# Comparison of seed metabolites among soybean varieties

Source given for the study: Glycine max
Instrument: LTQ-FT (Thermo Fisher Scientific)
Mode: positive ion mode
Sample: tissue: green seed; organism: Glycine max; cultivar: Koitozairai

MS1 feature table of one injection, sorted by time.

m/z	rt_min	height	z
1132.747	25.31	9.1e2	-
1104.715	25.31	8.9e2	-
1075.611	25.36	2.3e3	-
377.032	25.36	1.2e3	-
117.589	25.36	8.8e2	-
1075.496	25.40	2.6e3	-
609.267	25.40	2.4e3	-
380.038	25.40	1.6e3	-
188.018	25.40	1.3e3	-
626.279	25.45	1.6e3	-
1107.649	25.45	1.0e3	-
625.296	25.50	5.5e3	-
1177.565	25.50	2.3e3	-
304.634	25.50	1.7e3	-
644.303	25.58	3.8e3	-
698.293	25.58	1.3e3	2
698.261	25.58	1.2e3	-
188.017	25.58	1.0e3	-
1395.515	25.63	2.4e3	1
376.019	25.63	2.1e3	-
810.394	25.63	2.0e3	-
1395.384	25.63	1.8e3	-
289.092	25.63	1.6e3	-
198.185	25.63	1.5e3	-
609.229	25.63	1.4e3	-
391.275	25.63	7.7e2	-
810.942	25.67	2.1e3	-
785.153	25.67	1.9e3	-
376.011	25.67	7.9e2	-
1108.644	25.67	7.8e2	-
378.016	25.72	2.2e3	-
1118.855	25.72	1.3e3	-
811.331	25.72	7.8e2	-
1139.654	25.76	4.6e3	-
382.029	25.76	1.1e3	-
541.282	25.76	1.1e3	-
630.307	25.81	3.8e3	-
1091.567	25.81	3.6e3	1
1380.657	25.81	2.7e3	-
551.352	25.81	2.2e3	-
